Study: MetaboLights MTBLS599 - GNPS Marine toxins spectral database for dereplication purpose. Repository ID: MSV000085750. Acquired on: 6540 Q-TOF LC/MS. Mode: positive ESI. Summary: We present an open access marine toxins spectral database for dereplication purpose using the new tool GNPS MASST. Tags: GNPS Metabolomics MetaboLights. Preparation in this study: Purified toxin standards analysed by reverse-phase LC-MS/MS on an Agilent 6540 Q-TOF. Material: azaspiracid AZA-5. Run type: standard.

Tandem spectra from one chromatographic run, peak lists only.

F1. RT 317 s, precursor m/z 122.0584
60.0442; 19 / 60.0798; 9 / 62.9287; 100 / 64.9269; 43 / 65.0383; 16 /
67.0534; 36 / 69.0334; 7 / 69.0691; 19 / 70.0653; 29 / 71.0494; 8 /
71.0852; 22 / 72.0809; 5 / 73.0282; 19 / 73.0640; 8 / 77.0388; 38 /
79.0537; 23 / 80.0522; 12 / 81.0692; 18 / 83.0477; 6 / 83.0850; 11 /
85.0635; 7 / 85.1009; 10 / 87.0437; 20 / 88.0752; 13 / 89.0590; 69 /
90.9762; 7 / 91.0540; 19 / 93.0681; 14 / 95.0847; 16 / 97.0639; 9 /
97.0998; 7 / 105.0696; 12 / 106.0668; 5 / 107.0842; 7 / 109.0999; 11 /
119.0844; 8

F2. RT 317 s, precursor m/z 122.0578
60.0440; 15 / 62.9287; 100 / 64.9268; 53 / 65.0385; 14 / 67.0539; 30 /
69.0699; 21 / 70.0653; 21 / 71.0484; 10 / 71.0848; 22 / 72.0809; 6 /
72.9362; 5 / 73.0283; 14 / 73.0645; 10 / 77.0383; 33 / 79.0540; 22 /
80.0507; 8 / 81.0695; 11 / 83.0843; 13 / 85.1008; 7 / 87.0431; 24 /
88.0749; 12 / 89.0593; 79 / 90.9766; 8 / 91.0534; 21 / 93.0692; 16 /
95.0854; 11 / 97.0653; 6 / 97.1013; 7 / 99.0444; 8 / 105.0700; 10 /
106.0663; 7 / 107.0842; 10 / 109.0639; 8 / 109.1004; 8 / 111.0803; 6 /
119.0853; 5

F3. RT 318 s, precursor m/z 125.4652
60.0384; 13 / 60.0742; 7 / 62.9223; 99 / 64.9203; 43 / 65.0325; 22 /
67.0473; 34 / 69.0628; 22 / 70.0576; 32 / 71.0414; 17 / 71.0782; 25 /
73.0211; 21 / 73.0564; 9 / 77.0304; 40 / 79.0460; 20 / 80.0438; 11 /
81.0617; 28 / 83.0764; 20 / 85.0567; 7 / 85.0926; 12 / 87.0352; 25 /
88.0662; 14 / 89.0506; 100 / 90.9681; 10 / 91.0448; 28 / 93.0596; 20 /
94.0570; 7 / 95.0753; 21 / 97.0547; 7 / 99.0342; 10 / 102.0564; 7 /
105.0582; 12 / 107.0739; 10 / 109.0551; 8 / 109.0900; 13 / 121.0748; 7 /
121.0868; 8

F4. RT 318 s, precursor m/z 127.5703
60.0383; 10 / 60.0749; 8 / 62.9229; 100 / 64.9207; 41 / 65.0324; 24 /
67.0476; 25 / 69.0273; 6 / 69.0632; 25 / 70.0586; 26 / 71.0426; 20 /
71.0785; 20 / 72.0740; 8 / 73.0215; 18 / 73.0575; 10 / 77.0311; 32 /
79.0469; 25 / 80.0468; 13 / 81.0620; 20 / 83.0413; 7 / 83.0778; 8 /
85.0930; 14 / 87.0361; 16 / 88.0663; 10 / 89.0510; 76 / 90.9672; 9 /
91.0454; 29 / 93.0614; 16 / 95.0759; 22 / 97.0555; 7 / 105.0587; 11 /
107.0741; 10 / 109.0901; 9 / 115.0430; 7 / 119.0730; 8 / 123.0687; 8 /
123.1023; 6

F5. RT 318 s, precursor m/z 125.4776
60.0447; 14 / 60.0811; 8 / 62.9286; 100 / 64.9268; 41 / 65.0380; 19 /
67.0540; 20 / 69.0695; 26 / 70.0649; 27 / 71.0489; 12 / 71.0851; 20 /
72.0802; 6 / 73.0281; 17 / 73.0641; 15 / 77.0381; 28 / 79.0533; 18 /
80.0507; 10 / 81.0696; 24 / 83.0850; 14 / 85.1004; 15 / 87.0437; 23 /
88.0745; 9 / 89.0594; 77 / 90.9750; 9 / 91.0535; 30 / 93.0689; 11 /
95.0849; 14 / 97.0658; 7 / 101.0591; 6 / 105.0697; 11 / 106.0643; 6 /
107.0842; 7 / 109.1007; 10 / 119.0847; 9 / 121.0993; 8 / 123.0806; 7 /
123.1163; 6

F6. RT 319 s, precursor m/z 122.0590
60.0449; 9 / 60.0799; 8 / 62.9287; 100 / 64.9268; 35 / 65.0383; 21 /
67.0538; 28 / 68.0515; 7 / 69.0695; 27 / 70.0650; 29 / 71.0486; 14 /
71.0850; 22 / 73.0281; 25 / 73.0647; 13 / 77.0382; 29 / 79.0538; 17 /
80.0519; 8 / 81.0690; 24 / 83.0846; 14 / 85.1002; 10 / 87.0440; 21 /
88.0749; 11 / 89.0594; 89 / 90.9772; 8 / 91.0539; 29 / 93.0557; 7 /
93.0689; 15 / 95.0852; 19 / 105.0696; 14 / 106.0643; 9 / 107.0843; 13 /
109.0648; 6 / 109.1002; 7 / 111.0808; 7 / 117.0908; 6 / 119.0860; 9 /
120.0810; 7

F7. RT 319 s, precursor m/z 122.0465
60.0384; 13 / 60.0744; 10 / 62.9228; 100 / 64.9205; 43 / 65.0323; 23 /
67.0469; 24 / 69.0266; 9 / 69.0628; 24 / 70.0583; 21 / 71.0423; 17 /
71.0789; 24 / 73.0212; 19 / 73.0580; 7 / 77.0313; 35 / 79.0472; 27 /
80.0445; 7 / 81.0617; 28 / 83.0413; 9 / 83.0778; 9 / 84.9511; 7 /
85.0577; 6 / 85.0924; 6 / 87.0353; 19 / 88.0669; 8 / 89.0511; 78 /
90.9673; 9 / 91.0451; 25 / 93.0599; 14 / 94.0559; 11 / 95.0760; 21 /
97.0551; 9 / 105.0588; 11 / 106.0549; 8 / 107.0747; 13 / 109.0893; 8 /
119.0731; 7

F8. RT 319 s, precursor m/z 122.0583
60.0445; 13 / 60.0806; 9 / 62.9286; 100 / 64.9268; 36 / 65.0382; 23 /
67.0535; 23 / 69.0691; 25 / 70.0653; 30 / 71.0484; 13 / 71.0848; 22 /
73.0271; 17 / 73.0638; 8 / 77.0379; 34 / 79.0538; 27 / 80.0531; 6 /
81.0690; 19 / 83.0497; 8 / 83.0847; 9 / 85.1006; 7 / 87.0435; 24 /
88.0748; 9 / 89.0592; 80 / 90.9769; 13 / 91.0537; 30 / 93.0561; 6 /
93.0693; 13 / 94.0643; 7 / 95.0850; 15 / 97.0656; 6 / 97.1006; 8 /
101.0593; 8 / 105.0693; 12 / 107.0845; 10 / 109.0661; 6 / 109.0999; 8 /
119.0845; 9

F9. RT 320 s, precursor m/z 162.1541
60.0440; 8 / 60.0800; 8 / 62.9286; 100 / 64.9267; 49 / 65.0385; 23 /
67.0537; 27 / 69.0694; 23 / 70.0646; 23 / 71.0496; 12 / 71.0855; 20 /
72.0801; 6 / 73.0281; 13 / 73.0641; 11 / 77.0384; 35 / 79.0539; 19 /
80.0507; 9 / 81.0695; 25 / 83.0486; 7 / 83.0848; 11 / 85.1010; 10 /
87.0434; 26 / 88.0756; 9 / 89.0593; 74 / 90.9765; 8 / 91.0540; 22 /
93.0686; 8 / 95.0848; 21 / 97.0645; 11 / 101.0588; 6 / 105.0688; 12 /
107.0854; 11 / 109.1005; 10 / 115.0507; 6 / 121.1000; 8 / 123.0799; 9 /
133.0863; 17

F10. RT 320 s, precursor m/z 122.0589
60.0441; 15 / 62.9283; 100 / 64.9268; 39 / 65.0383; 31 / 67.0535; 26 /
68.0490; 9 / 69.0697; 24 / 70.0649; 31 / 71.0484; 15 / 71.0851; 20 /
73.0281; 18 / 73.0656; 8 / 77.0382; 32 / 79.0536; 27 / 80.0530; 11 /
81.0687; 26 / 82.0696; 7 / 83.0499; 7 / 83.0850; 18 / 87.0433; 27 /
88.0759; 15 / 89.0594; 80 / 90.9757; 8 / 91.0540; 28 / 93.0689; 17 /
94.0655; 10 / 95.0853; 20 / 97.0641; 9 / 97.1012; 9 / 101.0599; 7 /
105.0682; 14 / 106.0667; 7 / 107.0844; 17 / 109.1005; 13 / 113.0590; 8 /
119.0847; 9

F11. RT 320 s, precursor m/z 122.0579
60.0439; 11 / 60.0794; 9 / 62.9286; 100 / 64.9267; 51 / 65.0381; 35 /
67.0538; 34 / 69.0700; 29 / 70.0655; 32 / 71.0485; 12 / 71.0849; 21 /
73.0282; 29 / 73.0638; 12 / 77.0378; 23 / 79.0539; 24 / 80.0520; 16 /
81.0694; 30 / 82.0650; 10 / 83.0497; 8 / 83.0844; 11 / 85.1005; 11 /
87.0434; 25 / 88.0754; 13 / 89.0594; 94 / 90.9755; 8 / 91.0535; 30 /
93.0694; 14 / 94.0644; 7 / 95.0592; 7 / 95.0848; 22 / 97.0647; 9 /
97.1015; 8 / 105.0694; 11 / 107.0848; 10 / 109.0649; 10 / 109.1011; 11 /
119.0851; 9

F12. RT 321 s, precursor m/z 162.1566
60.0435; 9 / 60.0810; 7 / 62.9286; 100 / 64.9266; 44 / 65.0382; 32 /
67.0535; 33 / 67.9355; 7 / 69.0700; 30 / 70.0648; 21 / 71.0483; 16 /
71.0852; 27 / 73.0281; 19 / 73.0640; 7 / 77.0383; 32 / 79.0535; 20 /
80.0509; 7 / 81.0687; 26 / 83.0855; 9 / 85.1014; 9 / 87.0434; 25 /
88.0756; 13 / 89.0591; 74 / 90.9769; 7 / 91.0540; 28 / 93.0686; 16 /
95.0850; 22 / 97.0647; 7 / 105.0691; 13 / 107.0495; 7 / 107.0827; 7 /
109.1002; 9 / 115.0530; 7 / 121.1004; 10 / 123.0802; 11 / 133.0850; 14 /
139.9135; 9

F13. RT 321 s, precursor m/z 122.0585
60.0804; 7 / 62.9288; 100 / 64.9265; 47 / 65.0382; 40 / 67.0537; 31 /
69.0698; 26 / 70.0649; 30 / 71.0490; 10 / 71.0853; 30 / 72.9372; 7 /
73.0283; 23 / 73.0643; 7 / 77.0379; 30 / 79.0543; 23 / 80.0510; 9 /
81.0693; 23 / 83.0854; 13 / 84.0802; 8 / 85.1009; 9 / 87.0438; 26 /
88.0753; 16 / 89.0593; 78 / 91.0534; 30 / 93.0554; 7 / 93.0700; 19 /
94.0659; 8 / 95.0853; 19 / 97.0644; 9 / 99.0433; 8 / 105.0698; 14 /
106.0645; 8 / 107.0842; 12 / 108.0807; 7 / 109.0686; 7 / 109.1001; 7 /
119.0844; 11

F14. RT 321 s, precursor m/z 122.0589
60.0444; 10 / 60.0806; 6 / 62.9286; 100 / 64.9268; 38 / 65.0384; 25 /
67.0536; 27 / 67.9341; 6 / 69.0699; 24 / 70.0648; 26 / 71.0483; 18 /
71.0849; 19 / 73.0280; 22 / 73.0643; 10 / 77.0379; 32 / 79.0539; 23 /
80.0515; 11 / 81.0689; 17 / 83.0493; 6 / 83.0853; 8 / 85.0646; 7 /
85.1008; 8 / 87.0431; 23 / 88.0756; 7 / 89.0596; 66 / 90.9760; 7 /
91.0531; 21 / 93.0698; 15 / 94.0648; 6 / 95.0847; 16 / 97.0638; 10 /
105.0684; 10 / 107.0841; 15 / 108.0797; 6 / 109.1004; 13 / 115.0528; 6 /
119.0850; 8

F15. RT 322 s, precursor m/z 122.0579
60.0808; 10 / 62.9287; 100 / 64.9268; 41 / 65.0377; 30 / 67.0537; 36 /
69.0697; 27 / 70.0653; 25 / 71.0489; 13 / 71.0850; 17 / 73.0280; 11 /
73.0641; 9 / 74.0961; 6 / 77.0381; 30 / 79.0536; 23 / 80.0551; 8 /
81.0695; 20 / 83.0481; 6 / 83.0848; 15 / 85.0997; 7 / 87.0434; 17 /
88.0764; 14 / 89.0590; 72 / 90.9755; 7 / 91.0540; 31 / 93.0569; 6 /
93.0687; 14 / 94.0657; 9 / 95.0844; 16 / 97.0647; 6 / 97.1004; 8 /
99.0430; 8 / 105.0681; 7 / 107.0487; 6 / 107.0842; 7 / 109.1014; 13 /
119.0846; 10

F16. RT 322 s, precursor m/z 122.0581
60.0437; 11 / 60.0808; 9 / 62.9286; 100 / 64.9268; 37 / 65.0380; 29 /
67.0537; 32 / 69.0698; 19 / 70.0648; 33 / 71.0490; 14 / 71.0851; 19 /
72.0825; 5 / 73.0285; 18 / 73.0648; 9 / 77.0383; 38 / 79.0534; 17 /
80.0511; 10 / 81.0694; 27 / 83.0849; 11 / 85.1006; 7 / 87.0440; 18 /
88.0746; 9 / 89.0593; 66 / 90.9759; 10 / 91.0537; 19 / 93.0331; 5 /
93.0687; 15 / 95.0850; 20 / 97.0649; 9 / 97.1007; 7 / 105.0693; 10 /
107.0848; 14 / 109.0654; 6 / 109.1005; 16 / 111.0799; 5 / 115.0538; 6 /
119.0844; 10

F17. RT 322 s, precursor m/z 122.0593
60.0445; 8 / 60.0798; 7 / 62.9286; 100 / 64.9268; 42 / 65.0378; 28 /
67.0536; 41 / 69.0694; 29 / 70.0647; 23 / 71.0489; 16 / 71.0853; 24 /
73.0272; 18 / 73.0640; 10 / 77.0379; 36 / 79.0542; 22 / 80.0529; 9 /
81.0692; 37 / 83.0853; 18 / 85.0281; 5 / 85.1003; 8 / 87.0434; 21 /
88.0751; 13 / 89.0594; 70 / 90.9761; 11 / 91.0542; 36 / 93.0694; 15 /
95.0585; 6 / 95.0852; 16 / 97.0657; 6 / 101.0600; 6 / 105.0696; 14 /
107.0842; 11 / 109.0996; 13 / 113.0585; 6 / 115.0510; 7 / 119.0841; 7 /
120.0813; 6

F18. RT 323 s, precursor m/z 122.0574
60.0435; 9 / 60.0795; 10 / 62.9284; 100 / 64.9266; 47 / 65.0381; 20 /
67.0538; 39 / 68.0490; 8 / 69.0696; 26 / 70.0646; 28 / 71.0485; 12 /
71.0854; 20 / 72.0798; 8 / 73.0280; 23 / 73.0644; 9 / 77.0380; 32 /
79.0541; 30 / 80.0523; 11 / 81.0694; 32 / 83.0479; 7 / 83.0849; 12 /
85.1010; 14 / 87.0437; 18 / 88.0751; 13 / 89.0596; 71 / 90.9758; 7 /
91.0535; 30 / 93.0689; 17 / 95.0851; 29 / 97.1017; 9 / 105.0683; 14 /
106.0637; 9 / 107.0843; 9 / 109.0644; 8 / 109.1009; 15 / 113.0585; 8 /
119.0839; 9

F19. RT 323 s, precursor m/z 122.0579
60.0432; 9 / 60.0804; 7 / 62.9285; 100 / 64.9267; 40 / 65.0385; 19 /
67.0540; 45 / 67.9338; 5 / 68.0540; 6 / 69.0697; 36 / 70.0651; 30 /
71.0485; 13 / 71.0847; 16 / 72.0807; 5 / 73.0278; 21 / 77.0385; 33 /
79.0545; 25 / 81.0701; 34 / 83.0493; 7 / 83.0849; 19 / 85.0650; 6 /
87.0436; 18 / 88.0749; 12 / 89.0592; 67 / 90.9759; 9 / 91.0536; 29 /
93.0692; 14 / 94.0635; 6 / 95.0848; 25 / 97.0668; 9 / 99.0424; 7 /
105.0697; 12 / 107.0840; 5 / 108.0789; 5 / 109.1000; 13 / 115.0532; 7 /
119.0839; 6

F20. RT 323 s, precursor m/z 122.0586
60.0441; 9 / 60.0808; 8 / 62.9287; 100 / 64.9270; 40 / 65.0378; 27 /
67.0533; 51 / 69.0332; 8 / 69.0695; 29 / 70.0647; 29 / 71.0490; 13 /
71.0848; 21 / 73.0281; 22 / 77.0379; 32 / 79.0541; 32 / 80.0521; 8 /
81.0691; 39 / 83.0848; 12 / 85.0998; 9 / 87.0435; 21 / 88.0753; 9 /
89.0589; 67 / 90.9763; 12 / 91.0537; 25 / 93.0567; 6 / 93.0696; 18 /
95.0854; 22 / 97.0656; 10 / 99.0416; 6 / 101.0586; 6 / 105.0695; 12 /
107.0476; 7 / 107.0843; 11 / 109.0998; 13 / 113.0585; 7 / 115.0528; 8 /
119.0846; 11

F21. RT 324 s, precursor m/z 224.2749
60.0806; 13 / 62.9287; 100 / 64.9265; 35 / 65.0378; 24 / 67.0540; 60 /
68.0495; 8 / 69.0333; 10 / 69.0694; 37 / 70.0653; 26 / 71.0491; 15 /
71.0850; 25 / 73.0276; 19 / 73.0644; 8 / 77.0385; 32 / 79.0537; 31 /
80.0523; 12 / 81.0692; 39 / 83.0859; 11 / 85.1009; 9 / 87.0438; 21 /
88.0750; 13 / 89.0592; 73 / 90.9762; 10 / 91.0540; 32 / 93.0691; 21 /
95.0852; 27 / 99.0430; 9 / 105.0689; 15 / 107.0836; 10 / 109.1010; 12 /
119.0842; 10 / 121.0990; 9 / 123.0803; 11 / 123.1159; 11 / 133.0854; 22 /
184.0707; 8

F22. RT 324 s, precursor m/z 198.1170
60.0377; 12 / 60.0745; 14 / 62.9224; 100 / 64.9204; 29 / 65.0314; 15 /
67.0470; 59 / 69.0626; 40 / 70.0582; 21 / 71.0413; 10 / 71.0777; 23 /
72.0733; 9 / 73.0209; 16 / 77.0308; 28 / 79.0461; 27 / 80.0436; 11 /
81.0619; 50 / 83.0413; 7 / 83.0768; 15 / 85.0922; 8 / 87.0354; 15 /
88.0669; 14 / 89.0506; 60 / 90.9671; 13 / 91.0448; 33 / 93.0603; 15 /
94.0562; 9 / 95.0751; 30 / 97.0545; 7 / 105.0583; 12 / 107.0745; 10 /
109.0892; 13 / 119.0721; 7 / 121.0883; 7 / 123.0694; 8 / 133.0723; 23 /
184.0542; 7

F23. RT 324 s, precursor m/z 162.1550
60.0434; 9 / 60.0799; 7 / 62.9288; 100 / 64.9266; 41 / 65.0384; 20 /
67.0540; 51 / 69.0696; 36 / 70.0658; 26 / 71.0486; 11 / 71.0849; 22 /
72.0809; 8 / 73.0277; 17 / 77.0381; 33 / 79.0536; 29 / 80.0496; 9 /
81.0696; 37 / 82.0641; 9 / 83.0496; 11 / 83.0849; 21 / 85.1004; 7 /
87.0436; 21 / 88.0751; 11 / 89.0590; 62 / 90.9769; 7 / 91.0537; 36 /
93.0693; 23 / 94.0645; 7 / 95.0850; 26 / 97.0657; 8 / 105.0687; 14 /
107.0850; 12 / 109.1005; 14 / 115.0530; 7 / 119.0847; 12 / 123.0801; 9 /
133.0858; 16

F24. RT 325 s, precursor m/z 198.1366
60.0444; 9 / 60.0802; 10 / 62.9286; 100 / 64.9266; 49 / 65.0382; 25 /
67.0536; 62 / 69.0696; 35 / 70.0648; 29 / 71.0488; 14 / 71.0848; 18 /
72.0806; 9 / 73.0285; 23 / 77.0384; 40 / 79.0534; 34 / 80.0529; 9 /
81.0695; 42 / 83.0491; 9 / 83.0852; 15 / 85.0646; 8 / 85.1001; 9 /
87.0435; 18 / 88.0749; 16 / 89.0594; 83 / 90.9757; 12 / 91.0536; 33 /
93.0696; 28 / 94.0658; 8 / 95.0846; 33 / 105.0682; 14 / 107.0838; 8 /
109.1006; 11 / 119.0848; 9 / 123.0809; 16 / 131.0822; 9 / 133.0857; 26 /
184.0724; 11

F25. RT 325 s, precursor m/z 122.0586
60.0443; 12 / 60.0806; 13 / 62.9287; 100 / 64.9270; 42 / 65.0387; 16 /
67.0539; 51 / 68.0525; 7 / 69.0328; 7 / 69.0698; 36 / 70.0653; 32 /
71.0487; 12 / 71.0851; 26 / 73.0286; 18 / 73.0658; 7 / 77.0381; 29 /
79.0533; 33 / 80.0507; 8 / 81.0699; 36 / 83.0488; 7 / 83.0848; 18 /
85.1001; 11 / 87.0433; 24 / 88.0754; 9 / 89.0593; 82 / 90.9759; 8 /
91.0538; 32 / 93.0687; 26 / 95.0849; 23 / 97.0635; 7 / 101.0589; 7 /
105.0697; 16 / 106.0657; 9 / 107.0854; 13 / 109.1004; 13 / 115.0536; 7 /
119.0850; 11

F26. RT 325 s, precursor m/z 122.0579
60.0439; 9 / 60.0800; 10 / 62.9287; 100 / 64.9265; 35 / 65.0382; 12 /
67.0540; 39 / 69.0696; 37 / 70.0651; 19 / 71.0488; 13 / 71.0850; 25 /
73.0282; 15 / 73.0643; 9 / 77.0378; 27 / 79.0540; 26 / 80.0520; 9 /
81.0696; 32 / 83.0852; 14 / 85.1003; 7 / 87.0438; 14 / 88.0753; 10 /
89.0595; 67 / 90.9759; 9 / 91.0537; 29 / 93.0691; 17 / 94.0655; 6 /
95.0479; 6 / 95.0852; 22 / 97.0638; 8 / 97.1010; 10 / 101.0586; 8 /
105.0687; 12 / 107.0844; 14 / 109.1005; 10 / 115.0548; 7 / 119.0842; 11 /
120.0802; 7

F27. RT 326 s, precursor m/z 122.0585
60.0448; 9 / 60.0804; 11 / 62.9284; 100 / 64.9264; 47 / 65.0382; 21 /
67.0536; 37 / 69.0693; 26 / 70.0657; 25 / 71.0487; 14 / 71.0853; 25 /
73.0276; 22 / 73.0645; 13 / 77.0381; 36 / 79.0535; 22 / 80.0536; 10 /
81.0691; 27 / 83.0500; 8 / 83.0843; 15 / 85.1005; 10 / 87.0438; 26 /
88.0754; 11 / 89.0593; 82 / 90.9761; 9 / 91.0543; 25 / 93.0558; 8 /
93.0689; 16 / 94.0656; 7 / 95.0850; 29 / 97.1006; 8 / 99.0445; 7 /
105.0690; 10 / 107.0476; 8 / 107.0850; 10 / 109.1007; 11 / 115.0526; 9 /
119.0844; 14

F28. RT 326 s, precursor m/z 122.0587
60.0446; 9 / 60.0801; 11 / 62.9285; 100 / 64.9266; 55 / 65.0378; 16 /
67.0535; 34 / 69.0694; 30 / 70.0641; 25 / 71.0488; 12 / 71.0849; 21 /
73.0283; 22 / 73.0642; 11 / 77.0384; 37 / 79.0538; 24 / 80.0524; 13 /
81.0700; 35 / 83.0851; 12 / 85.1009; 14 / 87.0435; 23 / 88.0749; 18 /
89.0592; 84 / 90.9761; 8 / 91.0539; 35 / 93.0688; 19 / 95.0477; 8 /
95.0845; 30 / 97.0636; 8 / 104.1059; 8 / 105.0691; 10 / 107.0835; 7 /
109.1001; 12 / 111.0798; 8 / 113.0588; 9 / 115.0523; 8 / 117.0629; 8 /
119.0844; 11

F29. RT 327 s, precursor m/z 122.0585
60.0440; 10 / 60.0807; 10 / 62.9288; 100 / 64.9268; 41 / 65.0380; 16 /
67.0540; 34 / 68.0494; 9 / 69.0334; 9 / 69.0697; 29 / 70.0646; 30 /
71.0489; 15 / 71.0851; 31 / 73.0283; 26 / 73.0640; 17 / 77.0384; 34 /
78.0454; 7 / 79.0533; 26 / 81.0698; 24 / 82.0645; 8 / 83.0848; 18 /
85.1009; 13 / 86.0957; 8 / 87.0433; 23 / 88.0748; 17 / 89.0590; 71 /
90.9763; 9 / 91.0536; 27 / 93.0694; 16 / 95.0845; 22 / 97.0647; 8 /
105.0688; 13 / 106.0660; 8 / 107.0843; 11 / 109.0993; 11 / 117.0693; 7 /
119.0847; 14

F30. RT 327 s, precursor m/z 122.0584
60.0441; 7 / 60.0797; 9 / 62.9284; 100 / 64.9264; 39 / 65.0374; 15 /
67.0537; 33 / 69.0699; 28 / 70.0648; 24 / 71.0487; 15 / 71.0857; 23 /
72.0806; 10 / 73.0282; 23 / 73.0644; 15 / 77.0382; 24 / 79.0534; 29 /
80.0495; 9 / 81.0697; 23 / 82.0658; 6 / 83.0844; 13 / 87.0434; 18 /
88.0748; 14 / 89.0590; 73 / 90.0622; 6 / 90.9764; 10 / 91.0538; 25 /
93.0679; 16 / 95.0847; 27 / 97.0993; 7 / 104.1072; 6 / 105.0680; 14 /
106.0640; 7 / 107.0851; 11 / 109.0999; 9 / 115.0537; 8 / 117.0691; 9 /
119.0846; 10
